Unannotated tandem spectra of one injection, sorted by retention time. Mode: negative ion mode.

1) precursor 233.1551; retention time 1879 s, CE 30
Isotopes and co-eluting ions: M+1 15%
233.155 [100.0]
83.051 [1.8]

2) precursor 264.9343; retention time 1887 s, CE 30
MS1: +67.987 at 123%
130.993 [4.0]
129.977 [9.8]
112.987 [100.0]
69.944 [4.9]
68.996 [11.8]
61.988 [27.1]

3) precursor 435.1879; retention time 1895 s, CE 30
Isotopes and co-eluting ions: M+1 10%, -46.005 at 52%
362.287 [73.1]
321.043 [71.1]
221.203 [72.9]
217.796 [65.0]
146.967 [84.0]
112.986 [64.7]
67.980 [70.2]
57.034 [100.0]

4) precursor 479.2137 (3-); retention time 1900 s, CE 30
969.838 [97.6]
539.189 [98.8]
507.727 [89.2]
496.766 [88.5]
418.834 [100.0]
326.835 [99.3]
267.164 [91.7]
203.026 [85.7]
132.766 [83.3]
116.179 [85.2]

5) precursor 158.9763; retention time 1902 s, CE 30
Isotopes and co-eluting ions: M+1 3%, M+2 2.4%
116.922 [4.4]
115.922 [100.0]
97.067 [10.7]

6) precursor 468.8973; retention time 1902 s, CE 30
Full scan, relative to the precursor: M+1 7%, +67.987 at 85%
180.974 [14.3]
129.977 [42.7]
112.987 [100.0]
69.031 [22.7]
61.988 [17.5]

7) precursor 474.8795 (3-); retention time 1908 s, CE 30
1342.969 [100.0]
613.133 [72.9]
349.991 [72.7]
316.429 [74.4]
286.779 [71.9]
258.017 [92.5]
184.316 [73.0]
177.157 [68.6]
108.038 [71.6]
103.447 [73.2]

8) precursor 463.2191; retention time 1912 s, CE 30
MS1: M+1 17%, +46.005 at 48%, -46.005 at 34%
419.429 [53.1]
396.268 [44.9]
243.266 [50.2]
139.063 [42.8]
104.961 [43.8]
95.051 [52.0]
71.040 [70.4]
57.034 [100.0]
53.043 [39.9]

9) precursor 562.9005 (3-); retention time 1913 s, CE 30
1151.993 [14.3]
979.992 [14.1]
745.143 [12.1]
586.199 [10.8]
503.131 [12.5]
290.949 [25.7]
258.959 [10.4]
222.961 [100.0]
217.146 [10.7]
200.237 [11.1]
187.780 [10.2]
165.962 [9.8]
161.648 [9.4]
154.974 [15.0]
147.410 [9.9]
135.167 [10.6]

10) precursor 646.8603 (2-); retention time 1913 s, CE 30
939.373 [12.3]
842.009 [10.7]
474.560 [10.3]
424.095 [13.1]
397.125 [9.1]
369.326 [9.2]
297.393 [10.8]
290.948 [68.5]
286.501 [10.7]
248.960 [12.0]
238.932 [92.7]
222.962 [54.3]
193.797 [11.7]
170.945 [12.6]
156.129 [11.6]
112.987 [77.3]
111.084 [9.9]
102.958 [100.0]
97.260 [69.5]

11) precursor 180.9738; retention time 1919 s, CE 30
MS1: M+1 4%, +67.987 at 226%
136.984 [5.3]
112.987 [100.0]

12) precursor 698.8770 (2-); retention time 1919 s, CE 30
1354.625 [6.0]
1252.170 [6.1]
1143.402 [6.1]
1027.970 [6.1]
846.328 [5.5]
809.748 [7.0]
722.684 [5.5]
618.059 [6.0]
613.212 [5.7]
573.603 [5.9]
491.557 [5.7]
358.937 [6.4]
358.894 [5.2]
351.787 [5.1]
349.911 [5.5]
316.949 [12.4]
290.949 [91.8]
265.950 [6.3]
258.171 [6.5]
248.961 [25.5]
227.362 [6.5]
222.961 [100.0]
199.257 [4.6]
180.974 [6.8]
165.985 [5.7]
155.340 [5.3]
154.975 [6.8]
139.693 [5.4]
131.287 [5.3]
129.976 [11.9]
128.869 [5.5]
115.538 [5.1]
114.477 [5.2]
112.986 [64.6]
111.800 [5.2]
97.261 [58.2]

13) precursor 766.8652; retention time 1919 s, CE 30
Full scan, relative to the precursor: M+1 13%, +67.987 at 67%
707.812 [12.6]
557.770 [12.4]
502.240 [10.5]
319.845 [10.0]
318.878 [9.8]
311.806 [10.8]
310.769 [9.3]
290.949 [88.0]
275.175 [11.2]
253.928 [9.4]
248.960 [11.8]
222.961 [100.0]
154.974 [13.4]
112.987 [87.5]
100.971 [9.7]
95.075 [9.4]
88.875 [9.2]
87.870 [9.2]

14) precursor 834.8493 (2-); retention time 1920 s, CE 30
1172.624 [5.7]
1017.450 [5.4]
802.500 [5.3]
485.477 [5.0]
453.996 [4.9]
426.925 [5.3]
358.937 [9.6]
290.949 [100.0]
284.265 [4.4]
270.712 [5.1]
248.961 [9.1]
245.794 [5.4]
227.386 [5.2]
222.961 [42.6]
180.974 [6.7]
164.867 [5.4]
162.241 [4.3]
140.246 [5.0]
116.910 [4.7]
115.642 [4.7]

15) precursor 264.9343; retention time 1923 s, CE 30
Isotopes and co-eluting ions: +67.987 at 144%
129.977 [6.6]
112.987 [100.0]
68.996 [6.0]
61.988 [22.0]

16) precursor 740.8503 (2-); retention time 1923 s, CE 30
1455.755 [5.1]
1410.322 [5.5]
1173.700 [4.5]
957.056 [4.5]
899.468 [4.4]
827.884 [4.4]
786.115 [4.0]
766.240 [4.3]
735.857 [4.5]
476.420 [4.7]
400.924 [7.0]
316.948 [19.2]
297.746 [4.0]
290.949 [6.9]
248.961 [80.5]
180.974 [25.3]
177.371 [4.5]
133.358 [4.1]
129.977 [8.4]
112.987 [100.0]
111.097 [4.5]

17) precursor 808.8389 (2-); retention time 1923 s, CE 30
1055.360 [5.7]
908.927 [5.7]
820.127 [5.8]
804.298 [5.8]
462.525 [5.4]
400.924 [9.1]
378.931 [4.9]
366.769 [5.8]
364.550 [6.8]
332.938 [5.7]
316.948 [38.2]
290.948 [18.5]
264.949 [12.0]
248.961 [100.0]
227.605 [7.5]
200.755 [4.8]
196.000 [4.9]
180.974 [37.7]
170.903 [6.3]
159.991 [4.6]
157.605 [4.6]
135.355 [4.9]
129.977 [5.5]
124.170 [5.2]
112.987 [79.1]

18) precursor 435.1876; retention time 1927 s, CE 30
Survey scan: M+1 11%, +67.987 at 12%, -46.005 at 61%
278.803 [67.3]
235.073 [59.0]
181.871 [52.7]
161.833 [52.1]
151.174 [50.6]
131.909 [48.6]
95.994 [51.2]
95.014 [51.4]
87.009 [66.8]
71.014 [49.4]
61.988 [56.9]
57.034 [100.0]

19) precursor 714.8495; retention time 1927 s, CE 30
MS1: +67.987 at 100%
290.949 [33.6]
277.855 [8.2]
259.903 [11.1]
238.932 [17.2]
227.882 [9.8]
222.961 [34.0]
216.988 [8.9]
207.164 [7.6]
112.987 [100.0]
102.958 [30.5]
101.937 [8.4]
71.953 [7.8]
64.011 [8.6]
62.979 [8.2]
61.988 [11.0]
52.932 [8.8]

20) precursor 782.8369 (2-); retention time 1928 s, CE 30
1560.215 [11.6]
1392.532 [11.1]
1133.528 [11.3]
992.581 [10.1]
419.448 [9.0]
418.921 [11.0]
401.991 [10.3]
358.936 [19.5]
306.919 [46.2]
290.949 [89.3]
248.960 [16.4]
238.932 [68.9]
222.962 [80.8]
203.473 [8.3]
180.974 [17.8]
163.150 [8.6]
143.558 [8.5]
129.976 [20.6]
112.987 [100.0]

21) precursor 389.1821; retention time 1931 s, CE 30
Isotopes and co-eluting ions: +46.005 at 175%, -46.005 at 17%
324.677 [98.9]
227.840 [87.4]
198.123 [95.0]
166.090 [100.0]
165.979 [93.4]
121.098 [90.1]
93.942 [99.5]
63.015 [93.2]

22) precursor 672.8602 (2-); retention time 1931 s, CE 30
1218.945 [4.2]
822.373 [4.1]
316.948 [6.2]
290.949 [4.6]
264.949 [5.3]
248.961 [63.8]
222.962 [5.2]
180.974 [41.7]
129.977 [6.6]
112.987 [100.0]
97.263 [15.4]
97.260 [14.9]

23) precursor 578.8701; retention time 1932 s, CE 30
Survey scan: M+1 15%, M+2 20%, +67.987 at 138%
559.072 [10.5]
551.354 [10.7]
494.308 [9.9]
238.932 [18.7]
222.962 [46.7]
180.974 [12.3]
169.993 [10.3]
136.049 [8.5]
112.987 [87.5]
102.958 [100.0]

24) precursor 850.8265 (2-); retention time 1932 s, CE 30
1461.097 [10.0]
1241.507 [8.7]
1204.083 [8.6]
996.878 [7.6]
824.729 [8.7]
613.538 [7.7]
358.937 [11.4]
316.947 [13.3]
306.919 [25.8]
290.949 [100.0]
273.106 [8.6]
248.961 [32.9]
238.932 [31.7]
238.909 [7.7]
227.709 [10.0]
222.962 [35.7]
136.314 [6.7]
133.115 [6.6]
129.977 [36.6]

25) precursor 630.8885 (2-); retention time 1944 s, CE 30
829.992 [4.8]
726.164 [5.0]
600.226 [4.5]
494.497 [4.2]
460.883 [4.2]
448.711 [4.2]
358.937 [6.5]
290.949 [100.0]
257.331 [4.2]
248.961 [15.4]
222.962 [97.5]
194.568 [4.3]
180.974 [9.3]
154.975 [9.5]
112.987 [80.0]
97.263 [21.3]
97.260 [20.7]

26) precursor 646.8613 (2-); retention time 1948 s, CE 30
1257.859 [13.0]
1222.223 [12.3]
842.392 [12.9]
788.219 [12.3]
702.840 [11.7]
663.038 [14.6]
627.756 [11.2]
548.096 [13.2]
500.969 [14.6]
448.544 [10.9]
444.074 [11.0]
399.760 [12.2]
340.321 [11.4]
300.192 [10.5]
290.949 [77.1]
279.695 [12.4]
266.549 [10.7]
248.961 [15.8]
244.559 [9.8]
238.932 [57.4]
222.962 [90.7]
209.888 [13.3]
179.917 [11.5]
173.232 [10.5]
156.270 [10.2]
126.683 [9.9]
124.783 [9.9]
115.047 [9.7]
113.692 [10.2]
112.987 [100.0]
102.958 [42.9]
97.260 [76.3]

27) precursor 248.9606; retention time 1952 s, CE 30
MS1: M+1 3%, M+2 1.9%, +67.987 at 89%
112.987 [100.0]

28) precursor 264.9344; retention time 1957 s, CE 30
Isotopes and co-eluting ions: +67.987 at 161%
112.987 [100.0]
68.996 [7.3]
61.988 [13.9]

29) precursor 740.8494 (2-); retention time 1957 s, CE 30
1293.180 [8.6]
1286.422 [8.9]
1075.066 [8.8]
1011.561 [9.1]
982.685 [8.2]
860.739 [8.2]
709.597 [7.6]
535.891 [8.2]
473.907 [7.9]
406.765 [6.4]
361.974 [6.6]
332.938 [9.3]
329.024 [7.7]
316.949 [8.0]
280.403 [7.7]
253.790 [6.8]
248.960 [95.8]
242.518 [6.9]
220.074 [6.0]
203.568 [6.8]
180.974 [37.5]
129.977 [8.4]
124.212 [6.8]
117.038 [6.9]
112.987 [100.0]
105.568 [7.5]

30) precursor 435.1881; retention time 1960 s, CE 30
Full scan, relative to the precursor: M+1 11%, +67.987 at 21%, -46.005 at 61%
432.127 [76.0]
297.261 [56.8]
277.270 [56.2]
244.305 [67.6]
242.883 [62.9]
231.931 [63.2]
126.078 [66.4]
82.868 [52.2]
70.904 [100.0]
57.034 [58.3]
56.943 [51.5]

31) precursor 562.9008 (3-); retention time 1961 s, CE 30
899.035 [26.4]
750.362 [21.3]
748.334 [24.2]
722.779 [24.1]
636.966 [22.2]
590.852 [19.6]
525.038 [23.4]
460.774 [19.4]
387.192 [21.4]
370.240 [19.4]
365.793 [19.8]
294.641 [20.4]
290.949 [93.3]
246.039 [18.8]
222.962 [100.0]
161.217 [19.1]
140.694 [17.3]

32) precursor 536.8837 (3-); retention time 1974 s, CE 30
1491.034 [10.1]
1338.920 [8.9]
1266.668 [9.3]
988.260 [8.9]
619.847 [8.5]
520.632 [7.9]
436.536 [8.2]
408.678 [7.5]
392.995 [8.6]
264.536 [7.7]
248.960 [16.5]
218.615 [6.8]
180.974 [48.4]
148.133 [8.4]
131.366 [7.5]
126.954 [6.9]
117.509 [6.5]
112.987 [100.0]

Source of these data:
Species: Homo sapiens
MS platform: Thermo Q Exactive Orbitrap
Run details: extract: methanol/MTBE/water lipid extraction (upper MTBE phase); material: pancreatic cancer cells; strain: MiaPaCa-2; chromatography: Reversed phase; Cadenza CD-C18 HPLC column (3.0 μm) 2.0 mm i.d. x 150 mm length (Imtakt, CD025)
Project: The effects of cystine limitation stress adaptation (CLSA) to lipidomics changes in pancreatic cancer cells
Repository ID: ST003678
